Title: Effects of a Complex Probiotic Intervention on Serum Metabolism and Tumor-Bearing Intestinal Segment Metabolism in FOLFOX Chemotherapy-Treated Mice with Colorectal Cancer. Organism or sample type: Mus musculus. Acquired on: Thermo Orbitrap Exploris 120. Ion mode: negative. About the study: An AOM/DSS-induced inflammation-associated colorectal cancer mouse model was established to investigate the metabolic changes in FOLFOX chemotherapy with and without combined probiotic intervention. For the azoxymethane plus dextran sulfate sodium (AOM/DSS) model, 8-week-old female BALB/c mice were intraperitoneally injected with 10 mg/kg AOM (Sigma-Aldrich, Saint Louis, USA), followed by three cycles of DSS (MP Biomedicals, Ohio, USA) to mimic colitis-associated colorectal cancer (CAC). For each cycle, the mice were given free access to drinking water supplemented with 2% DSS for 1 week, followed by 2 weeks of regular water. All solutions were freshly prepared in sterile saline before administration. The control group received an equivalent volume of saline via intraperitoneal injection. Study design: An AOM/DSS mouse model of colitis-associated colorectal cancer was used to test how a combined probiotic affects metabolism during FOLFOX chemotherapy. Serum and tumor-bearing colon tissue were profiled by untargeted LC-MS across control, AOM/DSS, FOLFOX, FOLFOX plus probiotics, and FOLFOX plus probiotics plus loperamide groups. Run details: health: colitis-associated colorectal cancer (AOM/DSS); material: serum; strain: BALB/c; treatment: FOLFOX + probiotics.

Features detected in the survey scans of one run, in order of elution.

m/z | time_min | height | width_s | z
606.968 | 3.38 | 1.6e6 | 3 | -
856.941 | 3.38 | 1.5e6 | 3 | -
938.944 | 3.38 | 1.4e6 | 3 | 2
647.970 | 3.38 | 1.3e6 | 4 | 2
884.953 | 3.38 | 1.3e6 | 4 | -
815.940 | 3.38 | 1.3e6 | 3 | -
966.955 | 3.38 | 1.3e6 | 3 | -
991.925 | 3.38 | 1.1e6 | 3 | -
950.923 | 3.38 | 1.0e6 | 4 | -
763.460 | 3.38 | 1.0e6 | 3 | 2
553.985 | 3.38 | 9.8e5 | 3 | -
782.954 | 3.38 | 8.3e5 | 3 | -
389.999 | 3.38 | 7.8e5 | 7 | -
1114.930 | 3.38 | 7.6e5 | 3 | -
587.474 | 3.38 | 7.6e5 | 8 | -
1073.929 | 3.38 | 7.0e5 | 3 | -
802.950 | 3.38 | 6.8e5 | 5 | -
898.444 | 3.38 | 6.7e5 | 3 | 2
472.002 | 3.38 | 6.2e5 | 3 | -
681.458 | 3.38 | 6.2e5 | 6 | 2
1155.931 | 3.38 | 6.1e5 | 7 | -
140.972 | 3.38 | 5.0e5 | 3 | -
1167.912 | 3.38 | 4.9e5 | 3 | -
823.955 | 3.38 | 4.7e5 | 3 | -
992.431 | 3.38 | 4.2e5 | 3 | -
917.940 | 3.38 | 4.2e5 | 3 | -
816.442 | 3.38 | 3.6e5 | 3 | -
223.030 | 3.38 | 3.6e5 | 5 | -
1085.912 | 3.38 | 3.4e5 | 3 | -
910.425 | 3.38 | 2.9e5 | 3 | -
73.029 | 3.38 | 2.6e5 | 9 | -
580.057 | 3.39 | 1.6e6 | 3 | -
252.045 | 3.39 | 1.3e6 | 2 | -
639.953 | 3.39 | 1.2e6 | 3 | -
774.938 | 3.39 | 1.1e6 | 3 | -
171.027 | 3.39 | 1.1e6 | 8 | -
545.971 | 3.39 | 9.3e5 | 4 | -
141.029 | 3.39 | 9.0e5 | 9 | -
722.459 | 3.39 | 8.5e5 | 4 | -
868.921 | 3.39 | 8.2e5 | 4 | -
700.951 | 3.39 | 8.0e5 | 3 | -
909.923 | 3.39 | 6.9e5 | 3 | -
565.967 | 3.39 | 6.5e5 | 5 | -
733.937 | 3.39 | 6.4e5 | 3 | -
119.016 | 3.39 | 5.8e5 | 3 | -
659.949 | 3.39 | 5.5e5 | 4 | -
720.948 | 3.39 | 4.8e5 | 5 | -
835.937 | 3.39 | 4.3e5 | 3 | -
607.470 | 3.39 | 4.1e5 | 3 | -
522.015 | 3.39 | 3.9e5 | 3 | -
456.044 | 3.39 | 3.7e5 | 3 | -
538.046 | 3.39 | 3.3e5 | 3 | -
794.934 | 3.39 | 3.3e5 | 3 | -
532.981 | 3.40 | 1.8e6 | 7 | -
622.078 | 3.40 | 1.2e6 | 2 | -
598.953 | 3.40 | 1.0e6 | 6 | -
704.081 | 3.40 | 1.0e6 | 3 | -
215.039 | 3.40 | 8.0e5 | 2 | -
692.935 | 3.40 | 5.5e5 | 4 | -
663.497 | 3.40 | 4.7e5 | 2 | -
786.919 | 3.40 | 4.1e5 | 6 | -
753.933 | 3.40 | 3.6e5 | 4 | -
101.024 | 3.40 | 3.4e5 | 9 | -
832.026 | 3.40 | 3.1e5 | 3 | -
1056.889 | 3.40 | 2.9e5 | 3 | -
210.035 | 3.40 | 2.0e5 | 2 | -
590.965 | 3.40 | 1.4e5 | 3 | -
646.039 | 3.41 | 1.5e6 | 3 | -
480.055 | 3.41 | 1.4e6 | 3 | -
398.052 | 3.41 | 1.4e6 | 3 | -
728.042 | 3.41 | 1.3e6 | 3 | -
316.049 | 3.41 | 1.2e6 | 3 | -
234.046 | 3.41 | 1.2e6 | 3 | -
152.043 | 3.41 | 1.1e6 | 3 | -
562.057 | 3.41 | 1.0e6 | 3 | -
564.037 | 3.41 | 1.0e6 | 3 | -
750.024 | 3.41 | 5.1e5 | 3 | -
482.034 | 3.41 | 4.5e5 | 2 | -
263.096 | 3.41 | 4.0e5 | 4 | -
618.949 | 3.41 | 3.2e5 | 6 | -
155.001 | 3.41 | 2.8e5 | 5 | -
557.951 | 3.41 | 2.7e5 | 5 | -
586.019 | 3.41 | 2.6e5 | 2 | -
712.931 | 3.41 | 2.3e5 | 5 | -
400.031 | 3.41 | 2.1e5 | 3 | -
880.903 | 3.41 | 2.0e5 | 3 | -
122.022 | 3.41 | 1.5e5 | 5 | -
908.913 | 3.41 | 1.2e5 | 3 | -
693.438 | 3.41 | 1.1e5 | 3 | -
172.957 | 3.42 | 1.7e6 | 3 | -
196.993 | 3.42 | 6.1e5 | 3 | -
638.945 | 3.42 | 3.3e5 | 6 | -
182.031 | 3.42 | 2.6e5 | 3 | -
94.980 | 3.42 | 2.3e5 | 3 | -
745.917 | 3.42 | 2.2e5 | 5 | -
112.051 | 3.42 | 2.0e5 | 7 | -
671.931 | 3.42 | 1.9e5 | 4 | -
87.008 | 3.42 | 1.8e5 | 3 | -
765.914 | 3.42 | 1.5e5 | 4 | -
142.995 | 3.42 | 1.3e5 | 5 | -
